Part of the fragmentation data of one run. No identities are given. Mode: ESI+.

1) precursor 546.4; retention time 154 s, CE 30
(225.1 100) (379.2 58) (225.1 57) (62.8 53) (102.1 50) (129.6 47) (71.0 46) (52.3 46) (55.0 44) (53.5 43) (489.9 43) (68.3 42) (119.6 42) (83.3 41) (120.5 40)

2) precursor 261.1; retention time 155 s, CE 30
(222.2 100) (106.8 22) (219.9 20) (102.3 20) (77.4 20) (65.7 20) (68.1 20) (65.5 19) (65.5 19) (150.7 19) (94.3 19) (68.2 19) (62.9 18) (94.9 18) (146.6 18) (66.2 17)

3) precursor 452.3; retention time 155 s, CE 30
(222.4 100) (301.5 40) (62.9 27) (67.8 24) (103.5 22) (353.9 22) (65.4 22) (286.7 21) (61.9 21) (69.2 21) (88.6 21) (107.4 21) (65.4 20) (415.7 20) (84.4 20) (65.7 18)

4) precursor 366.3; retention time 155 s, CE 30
(225.6 100) (73.9 49) (229.7 49) (51.2 48) (65.2 48) (77.1 47) (54.3 45) (101.4 45) (122.8 45) (199.8 44) (68.0 44) (73.9 43) (68.0 43) (65.3 43) (147.6 42) (62.7 41) (108.6 41) (165.0 41) (121.0 40) (77.2 40) (97.6 40) (52.0 40) (122.7 40) (85.9 39) (65.3 38)

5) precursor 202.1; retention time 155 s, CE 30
(63.3 100) (87.5 91) (134.0 85) (130.3 84) (123.1 81) (180.9 81) (184.1 79) (166.8 77) (58.7 75) (173.1 74) (57.2 72) (50.6 69)

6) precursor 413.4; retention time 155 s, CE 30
(221.4 100) (221.4 48) (301.5 41) (65.4 37) (65.5 33) (301.5 30) (248.6 29) (68.1 28) (408.9 28) (208.7 27) (102.3 27) (384.4 27) (413.5 27) (413.7 26) (88.4 25) (133.5 25) (181.0 25) (71.0 25) (65.5 25) (106.4 24) (75.1 24) (55.8 24) (338.4 24) (91.1 23) (56.1 22) (101.9 22)

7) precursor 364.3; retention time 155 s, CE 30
(301.5 100) (318.1 68) (65.2 68) (301.5 68) (313.1 67) (362.7 66) (77.1 63) (111.3 63) (261.2 63) (50.8 62) (80.7 61) (308.2 60) (94.0 59) (119.1 59) (113.1 57) (95.9 57) (51.0 56) (62.8 56) (54.3 51)

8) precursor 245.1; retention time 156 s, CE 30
(224.7 100) (224.7 63) (67.6 46) (64.8 45) (67.5 45) (151.7 43) (227.7 43) (125.8 43) (73.0 42) (163.9 42) (230.3 41) (78.4 41) (92.0 41) (85.6 41) (76.5 41) (65.6 41) (129.3 41) (72.1 41) (95.6 39) (80.1 38) (62.5 36)

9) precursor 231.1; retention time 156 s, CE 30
(224.2 100) (67.5 49) (70.3 45) (91.9 44) (76.6 44) (53.9 39) (87.7 38) (56.8 38) (185.0 38) (146.3 37) (67.8 36) (54.8 36) (59.2 36) (220.9 35) (64.9 35) (64.8 34) (67.5 32)

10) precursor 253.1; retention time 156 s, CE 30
(223.2 100) (80.0 40) (76.7 38) (73.8 34) (67.6 32) (150.6 32) (229.2 31) (76.7 31) (210.1 30) (149.0 29) (62.4 28) (118.5 28) (58.1 28) (51.1 27) (64.9 27) (64.9 27)

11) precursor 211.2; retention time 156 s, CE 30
(68.4 100) (77.5 97) (171.9 95) (60.7 91) (68.3 90) (75.9 89) (128.9 88) (50.0 87) (65.8 87) (68.6 83) (136.2 78) (68.4 75) (58.1 72)

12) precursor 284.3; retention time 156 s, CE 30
(221.6 100) (77.2 18) (183.0 18) (51.5 17) (278.4 17) (117.7 17) (102.1 16) (134.4 16) (60.8 16) (68.0 16) (68.1 16) (182.0 16) (243.6 16) (61.7 16) (62.8 16) (65.3 15) (64.0 15) (57.4 13)

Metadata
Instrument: Thermo Q Exactive HF-X Orbitrap
Preparation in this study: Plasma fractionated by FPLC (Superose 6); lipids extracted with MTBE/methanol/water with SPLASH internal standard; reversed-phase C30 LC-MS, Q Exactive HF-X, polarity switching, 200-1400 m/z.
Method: reversed phase C30, polarity switching
Run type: pooled QC
Sample: sec fraction: QC Pool; chromatography: Reversed phase; Thermo Accucore C30 (150 x 2.1 mm, 2.6 µm); material: Blood (plasma)
Data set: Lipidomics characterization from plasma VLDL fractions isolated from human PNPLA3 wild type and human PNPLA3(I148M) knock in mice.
